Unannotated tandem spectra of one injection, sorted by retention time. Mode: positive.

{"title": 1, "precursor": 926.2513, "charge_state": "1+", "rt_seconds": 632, "peaks": [[359.0279, 1000], [299.0615, 891], [355.0696, 760], [285.0095, 664], [225.0428, 427], [91.0572, 394], [303.0196, 308], [268.9784, 268], [167.0553, 263], [223.0634, 195], [281.0502, 128], [73.0466, 125], [283.0298, 104], [373.0809, 98]]}

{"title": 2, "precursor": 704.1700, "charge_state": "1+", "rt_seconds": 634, "peaks": [[91.0572, 1000], [299.0618, 676], [167.0555, 504], [225.0430, 372], [359.0285, 366], [300.0620, 343], [360.0288, 287], [371.0647, 280], [344.9764, 279], [149.0449, 272], [181.0712, 256], [372.0651, 233], [301.0583, 231], [361.0255, 219]]}

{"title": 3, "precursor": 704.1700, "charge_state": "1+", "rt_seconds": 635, "peaks": [[655.0139, 1000], [639.0474, 678], [669.0741, 147], [417.0170, 129], [447.0668, 128], [521.0752, 85], [638.2792, 74], [551.0052, 74], [357.0397, 73], [415.0219, 66], [373.0569, 64], [445.0631, 55], [371.0506, 53], [416.0280, 51]]}

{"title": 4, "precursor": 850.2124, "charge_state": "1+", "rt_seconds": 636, "peaks": [[834.8231, 1000], [833.8254, 810], [497.2013, 197], [676.6201, 188], [825.9123, 186], [477.6785, 175], [372.9815, 171], [617.8901, 169], [293.8214, 167], [530.9420, 165], [348.8436, 160], [325.2037, 156], [776.0606, 154], [805.8268, 153]]}

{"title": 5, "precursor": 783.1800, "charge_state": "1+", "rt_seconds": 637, "peaks": [[560.1356, 1000], [535.6694, 945], [650.0621, 876], [386.1929, 848], [252.7886, 834], [422.9180, 832], [551.2507, 774], [364.3057, 765], [510.4311, 744], [307.9745, 720]]}

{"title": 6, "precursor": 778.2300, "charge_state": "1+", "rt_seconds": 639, "peaks": [[505.0494, 1000], [281.0017, 714], [431.0511, 569], [429.0457, 410], [742.9250, 406], [283.0000, 402], [503.0256, 360], [357.0356, 347], [504.0758, 332], [355.0331, 329], [281.9987, 297], [371.0271, 295], [373.0644, 287], [342.9684, 270]]}

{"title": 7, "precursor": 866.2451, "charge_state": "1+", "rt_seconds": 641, "peaks": [[299.0612, 1000], [359.0276, 567], [355.0695, 519], [285.0093, 382], [167.0553, 285], [91.0571, 277], [225.0429, 273], [268.9781, 186], [237.0788, 168], [223.0635, 164], [281.0496, 157], [303.0193, 137], [344.9760, 109], [149.0448, 80]]}

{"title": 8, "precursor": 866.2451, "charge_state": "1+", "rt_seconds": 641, "peaks": [[354.9898, 1000], [429.0057, 988], [371.1087, 596], [445.0043, 464], [340.9360, 438], [777.8131, 399], [503.0320, 386], [835.7577, 352], [849.9364, 343], [564.9952, 324], [745.9250, 318], [836.7523, 258], [802.9775, 248], [280.9658, 245]]}

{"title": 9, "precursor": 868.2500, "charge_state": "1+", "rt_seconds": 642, "peaks": [[299.0613, 1000], [359.0276, 706], [355.0692, 649], [285.0098, 464], [91.0570, 464], [361.0251, 410], [225.0424, 393], [301.0581, 320], [167.0550, 312], [357.0658, 298], [356.0686, 295], [300.0605, 287], [303.0197, 254], [360.0280, 216]]}

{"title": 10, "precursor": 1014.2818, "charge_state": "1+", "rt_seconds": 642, "peaks": [[359.0282, 1000], [299.0617, 666], [285.0095, 649], [355.0696, 515], [167.0555, 500], [91.0571, 344], [225.0425, 319], [303.0195, 275], [149.0452, 208], [344.9774, 184], [297.0466, 172], [268.9788, 171], [227.0231, 169], [73.0469, 146]]}

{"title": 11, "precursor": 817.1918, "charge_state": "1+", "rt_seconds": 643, "peaks": [[728.9224, 1000], [594.9362, 434], [534.9698, 166], [801.7721, 132], [661.0686, 78], [800.3914, 73], [802.7657, 72], [627.8359, 69], [293.7225, 69], [684.0778, 67], [676.1147, 67], [711.1115, 67], [550.4995, 66], [331.6712, 66]]}

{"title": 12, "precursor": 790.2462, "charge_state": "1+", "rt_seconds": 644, "peaks": [[517.0035, 1000], [280.9789, 868], [354.9768, 712], [429.0006, 620], [443.0182, 556], [340.9479, 493], [294.9940, 489], [503.0108, 483], [371.0374, 439], [385.0206, 397], [369.0112, 375], [774.7947, 353], [773.7909, 346], [459.0314, 324]]}

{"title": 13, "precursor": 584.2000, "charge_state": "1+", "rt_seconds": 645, "peaks": [[237.0792, 1000], [239.0756, 493], [238.0790, 248]]}

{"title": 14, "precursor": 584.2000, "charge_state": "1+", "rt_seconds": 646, "peaks": [[535.0834, 1000], [237.0688, 443], [239.0479, 331], [238.0610, 181], [313.0786, 75], [534.0244, 63], [311.0730, 55], [373.0587, 50], [207.0396, 39], [357.0565, 31]]}

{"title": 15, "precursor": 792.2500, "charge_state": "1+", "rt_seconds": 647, "peaks": [[775.8542, 1000], [774.8539, 673], [790.7115, 243], [372.8170, 120], [548.8106, 119], [348.9939, 106], [714.7291, 103], [680.2282, 100], [515.1051, 99], [679.7980, 97], [285.0757, 96], [422.9186, 96], [324.7585, 95], [497.1513, 95]]}

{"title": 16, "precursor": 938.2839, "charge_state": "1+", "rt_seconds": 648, "peaks": [[443.1045, 1000], [429.0879, 906], [355.0690, 833], [369.0848, 804], [849.8515, 784], [359.0268, 483], [445.1195, 306], [545.2073, 301], [538.3271, 293], [263.1983, 291], [734.0582, 282], [259.7454, 282], [409.2124, 274], [320.0701, 274]]}

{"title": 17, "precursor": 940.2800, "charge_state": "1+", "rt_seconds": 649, "peaks": [[803.9141, 1000], [907.8982, 841], [833.9296, 564], [354.9983, 548], [851.8618, 545], [445.0558, 529], [891.9308, 491], [431.0232, 466], [429.0630, 466], [340.9631, 443], [443.0196, 401], [819.8931, 400], [430.0286, 394], [835.9299, 382]]}

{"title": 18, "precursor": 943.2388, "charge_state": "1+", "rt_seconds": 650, "peaks": [[638.0166, 1000], [910.8308, 997], [857.1614, 833], [806.8671, 812], [926.9032, 807], [721.0853, 654], [876.1594, 651], [822.1030, 619], [637.1146, 612], [894.9071, 585], [773.9713, 525], [907.9951, 487], [790.0537, 469], [806.0553, 427]]}

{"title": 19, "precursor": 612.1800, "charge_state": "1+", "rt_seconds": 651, "peaks": [[91.0571, 1000], [239.0947, 428], [299.0613, 394], [285.0093, 383], [167.0553, 361], [301.0579, 306], [287.0054, 273], [357.0663, 257], [241.0912, 181], [420.9919, 179], [149.0447, 179], [303.0197, 178], [355.0694, 178], [300.0612, 163]]}

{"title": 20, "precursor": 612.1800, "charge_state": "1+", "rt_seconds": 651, "peaks": [[357.0663, 1000], [355.0695, 687], [356.0698, 431], [285.0094, 172], [268.9781, 140], [287.0058, 118], [270.9743, 97], [299.0615, 85], [286.0089, 75], [301.0576, 60], [269.9779, 59], [579.1237, 56], [417.0331, 49], [239.0944, 48]]}

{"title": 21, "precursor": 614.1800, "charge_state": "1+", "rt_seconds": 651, "peaks": [[91.0571, 1000], [301.0578, 394], [287.0059, 387], [241.0913, 333], [167.0554, 324], [239.0947, 295], [357.0669, 273], [93.0539, 220], [299.0614, 215], [285.0095, 204], [305.0168, 193], [300.0612, 177], [169.0522, 159], [422.9895, 148]]}

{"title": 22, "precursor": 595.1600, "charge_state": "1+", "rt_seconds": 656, "peaks": [[578.9204, 1000], [327.0113, 570], [357.0619, 478], [355.1062, 301], [356.0841, 176], [579.9180, 106], [483.3303, 95], [577.4709, 90], [267.0319, 64], [509.3011, 47], [268.0693, 43], [371.1621, 40], [490.3103, 37], [537.0976, 37]]}

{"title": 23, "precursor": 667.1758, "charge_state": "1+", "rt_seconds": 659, "peaks": [[429.1286, 1000], [576.8395, 209], [355.0900, 166], [250.9845, 127], [638.8749, 125], [621.4412, 111], [325.0410, 101], [267.0772, 96], [563.0347, 91], [341.0205, 87], [593.9197, 86], [642.8731, 70], [648.7001, 68], [629.7996, 65]]}

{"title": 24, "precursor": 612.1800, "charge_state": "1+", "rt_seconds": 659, "peaks": [[91.0571, 1000], [239.0948, 403], [285.0096, 399], [299.0615, 363], [167.0553, 331], [301.0580, 278], [287.0067, 248], [357.0665, 219], [355.0694, 188], [420.9921, 167], [149.0448, 160], [241.0910, 159], [303.0198, 159], [286.0095, 156]]}

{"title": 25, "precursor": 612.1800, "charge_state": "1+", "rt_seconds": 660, "peaks": [[357.0665, 1000], [355.0696, 685], [356.0699, 402], [285.0094, 154], [268.9781, 145], [287.0060, 125], [270.9745, 89], [299.0617, 80], [301.0581, 62], [286.0095, 60], [417.0335, 57], [491.0525, 50], [239.0947, 46], [269.9776, 45]]}

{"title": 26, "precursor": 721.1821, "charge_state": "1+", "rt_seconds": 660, "peaks": [[432.0484, 1000], [686.0083, 819], [433.0458, 718], [434.0325, 637], [431.0619, 572], [430.0747, 248], [342.9610, 235], [343.9427, 198], [671.9324, 190], [374.0430, 172], [357.0056, 172], [358.0635, 159], [344.9808, 150], [448.0953, 121]]}

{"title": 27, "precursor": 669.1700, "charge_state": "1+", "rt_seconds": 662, "peaks": [[652.8935, 1000], [326.9883, 442], [580.9081, 339], [461.0061, 302], [548.9539, 235], [579.0729, 181], [564.9723, 120], [475.0168, 112], [622.9885, 111], [640.9584, 94], [401.0194, 90], [355.0615, 87], [431.1190, 83], [356.0407, 78]]}

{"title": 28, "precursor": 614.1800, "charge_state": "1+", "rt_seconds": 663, "peaks": [[357.0569, 1000], [359.0303, 711], [358.0427, 487], [356.0839, 250], [268.9910, 188], [355.0674, 179], [581.0090, 82], [283.0388, 78], [266.9939, 73], [270.9735, 70], [269.9895, 68], [267.9968, 63], [223.0516, 46], [493.0096, 42]]}

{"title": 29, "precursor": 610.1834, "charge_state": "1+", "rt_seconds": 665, "peaks": [[355.0694, 1000], [268.9782, 124], [470.4896, 94], [508.5090, 70], [285.0093, 69], [319.2680, 69], [259.3042, 66], [206.9063, 65], [421.9333, 62], [177.0062, 60], [337.8221, 60], [574.7034, 60], [157.8037, 60], [535.3018, 60]]}

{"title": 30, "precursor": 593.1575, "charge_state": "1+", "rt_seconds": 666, "peaks": [[481.2520, 1000], [355.1075, 809], [576.9457, 269], [267.0347, 103], [371.0994, 95], [564.5568, 76], [335.2885, 71], [572.4636, 70], [369.1710, 68], [445.1380, 66], [489.1422, 61], [281.1551, 56], [575.1760, 49], [327.1778, 38]]}

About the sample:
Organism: Cyanobacteria
Acquired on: LTQ Orbitrap Elite
Preparation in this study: LTQ Orbitrap Elite, high-resolution Orbitrap readout; targeted and DDA MS2 and MS3 with HCD and CID fragmentation.
Method: MS2 CID and HCD
Run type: standard
Material: toronamide
Project: Toronamide high-resolution MS2 and MS3
Accession: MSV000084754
